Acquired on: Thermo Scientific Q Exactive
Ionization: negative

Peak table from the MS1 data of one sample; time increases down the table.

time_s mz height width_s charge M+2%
88 149.047 6.5e4 22 - -
88 134.097 5.0e4 23 - -
88 75.029 4.5e4 24 - -
88 206.067 3.8e4 21 - -
88 77.013 3.1e4 15 - -
88 148.044 2.9e4 10 - -
88 117.046 2.7e4 2 - -
88 307.998 2.7e4 12 - -
89 92.011 1.2e5 22 - -
89 171.077 6.9e4 24 - -
89 301.981 6.5e4 21 - -
89 162.042 3.9e4 19 - -
89 135.031 3.6e4 25 - -
89 140.963 1.9e5 3 - -
89 130.051 1.7e5 25 - -
89 219.977 1.4e5 23 - -
89 189.008 1.3e5 14 - -
89 265.987 4.2e4 18 - -
89 242.007 3.2e4 14 - -
90 76.012 9.3e4 29 - -
90 239.032 8.2e4 14 - -
90 133.997 4.8e4 24 - -
90 112.052 3.5e4 27 - -
90 225.926 2.9e4 8 - -
90 82.954 2.8e4 14 - -
90 104.987 3.8e4 17 - -
90 157.914 2.9e4 4 - -
90 157.062 2.8e4 5 - -
90 156.944 2.8e4 8 - -
91 165.019 1.0e5 17 - -
91 169.017 9.2e4 24 - -
91 146.997 5.3e4 19 - -
91 227.041 4.8e4 5 - -
91 383.984 4.0e4 16 - -
91 136.863 4.0e4 12 - -
91 331.959 3.9e4 22 - -
91 160.914 3.7e4 18 - -
91 108.996 3.5e4 22 - -
91 131.944 3.2e4 2 - -
91 398.982 3.0e4 18 - -
91 299.201 3.0e4 3 - -
91 387.026 3.0e4 9 - -
92 154.990 3.6e4 24 - -
92 180.958 3.2e4 5 - -
92 154.916 3.1e4 5 - -
92 368.006 2.9e4 22 - -
92 141.092 2.8e4 6 - -
92 115.004 2.8e5 18 - -
92 155.035 3.6e4 17 - -
93 204.000 8.8e4 27 - -
93 167.020 5.6e4 21 - -
93 105.019 4.6e4 4 - -
93 262.955 2.9e4 12 - -
93 156.944 2.8e4 7 - -
93 122.025 1.7e5 13 - -
93 105.954 5.1e4 15 - -
93 100.991 3.6e4 13 - -
94 118.994 2.3e5 12 - -
94 113.011 3.4e4 18 - -
95 280.957 3.5e4 10 - -
95 96.020 8.7e4 23 - -
95 105.019 5.9e4 13 - -
95 70.012 3.9e4 17 - -
95 178.815 3.4e4 18 - -
96 85.974 1.4e5 11 - -
96 88.999 1.3e5 24 - -
96 289.948 4.3e4 24 - -
96 129.005 2.4e5 24 - -
96 248.973 7.6e4 35 - -
97 222.952 5.8e4 30 - -
97 131.944 3.3e4 12 - -
98 225.994 1.2e5 28 - -
98 100.934 6.0e4 23 - -
98 273.917 4.2e4 24 - -
98 286.906 3.3e4 5 - -
99 132.923 7.3e4 15 - -
99 105.955 4.8e4 5 - -
99 247.937 3.0e4 9 - -
99 121.014 2.7e4 10 - -
99 119.077 1.9e5 8 - -
99 141.071 1.4e5 8 - -
99 113.926 3.6e4 7 - -
100 207.945 1.5e5 26 - -
100 154.994 3.4e4 12 - -
100 144.975 3.2e4 14 - -
100 142.917 1.4e5 15 - -
100 116.921 5.2e4 21 - -
100 267.900 3.7e4 22 - -
101 140.919 1.3e5 16 - -
101 146.909 5.5e4 11 - -
101 198.954 2.8e4 10 - -
102 93.021 8.0e4 31 - -
102 185.963 2.9e4 15 - -
102 130.944 2.4e5 24 - -
102 86.997 1.6e5 31 - -
102 252.930 1.4e5 17 - -
102 225.911 3.1e4 15 - -
102 109.030 2.9e4 10 - -
103 119.077 1.8e5 14 - -
103 86.025 1.4e5 25 - -
103 292.923 5.6e4 15 - -
103 176.817 2.9e4 15 - -
103 87.003 1.5e5 31 - -
103 135.956 3.8e4 19 - -
103 161.022 3.1e4 17 - -
103 136.048 3.1e4 10 - -
104 147.023 5.5e4 44 - -
104 105.960 3.4e4 15 - -
105 125.097 3.9e4 29 - -
105 85.974 1.3e5 16 - -
105 130.992 4.1e4 17 - -
106 140.025 4.4e4 78 - -
106 337.908 4.0e4 14 - -
106 218.875 3.5e4 10 - -
107 206.974 8.0e4 17 - -
107 271.936 5.9e4 17 - -
107 121.944 4.6e4 35 - -
107 228.969 3.7e4 17 - -
108 216.880 1.2e5 12 - -
108 180.941 7.8e4 48 - -
108 240.925 3.7e4 9 - -
108 356.913 3.1e4 10 - -
108 88.999 8.5e4 7 - -
108 243.009 3.7e4 26 - -
108 279.960 3.5e4 12 - -
109 70.004 1.0e5 30 - -
109 197.129 3.7e4 17 - -
109 120.987 3.0e4 24 - -
109 218.877 3.0e4 5 - -
109 165.020 1.3e5 77 - -
109 186.958 9.0e4 15 - -
109 90.010 4.3e4 49 - -
109 160.954 2.9e4 17 - -
109 117.042 2.7e4 10 - -
110 182.989 1.2e5 62 - -
110 217.878 1.0e5 10 - -
110 144.045 7.6e4 47 - -
110 401.898 6.5e4 9 - -
110 172.142 3.3e4 11 - -
110 522.947 3.1e4 7 - -
110 182.930 2.8e4 7 - -
111 249.892 9.8e4 9 - -
111 389.063 8.8e4 8 - -
111 133.077 7.2e4 17 - -
111 595.541 6.8e4 10 - -
111 189.858 5.7e4 11 - -
111 249.161 3.6e4 11 - -
111 346.260 2.4e5 9 1 -
111 82.041 1.3e5 24 - -
111 396.348 1.3e5 10 1 -
111 197.906 1.1e5 8 - -
111 187.861 9.5e4 10 - -
111 623.573 7.9e4 11 1 -
111 286.202 6.4e4 9 - -
111 474.040 4.9e4 8 - -
111 326.208 4.3e4 11 - -
111 164.964 4.0e4 8 - -
111 391.297 3.4e4 3 - -
111 339.927 3.0e4 7 - -
112 257.239 9.2e4 5 - -
112 182.138 9.0e4 16 - -
112 283.416 7.9e4 5 - -
112 234.158 7.9e4 14 - -
112 136.016 6.4e4 17 - -
112 91.030 6.3e4 18 - -
112 132.057 5.5e4 8 - -
112 197.808 5.0e4 5 - -
113 214.880 2.8e5 9 - -
113 118.918 2.4e5 19 - -
113 316.921 2.0e5 10 - -
113 339.327 1.0e5 6 - -
113 339.200 8.5e4 10 - -
113 352.992 8.0e4 7 - -
113 240.902 7.9e4 6 - -
113 145.041 7.6e4 8 - -
113 254.176 6.5e4 11 - -
113 151.043 6.4e4 14 - -
113 122.894 6.4e4 8 - -
113 147.963 5.9e4 67 - -
113 119.061 5.9e4 18 - -
113 305.160 5.6e4 8 - -
113 135.945 5.5e4 8 - -
113 247.899 5.4e4 6 - -
113 106.919 5.2e4 6 - -
113 116.025 5.2e4 33 - -
113 268.014 4.9e4 5 - -
113 94.005 4.8e4 18 - -
113 288.007 4.6e4 15 - -
113 395.389 4.2e4 5 - -
113 199.902 4.2e4 8 - -
113 357.938 3.9e4 8 - -
113 177.056 3.1e4 10 - -
114 311.295 2.8e5 4 1 -
114 108.046 2.7e5 14 - -
114 135.045 2.7e5 49 - -
114 304.086 2.6e5 6 - -
114 301.217 1.9e5 6 - -
114 365.267 1.7e5 3 - -
114 211.953 1.7e5 9 - -
114 297.153 1.5e5 9 - -
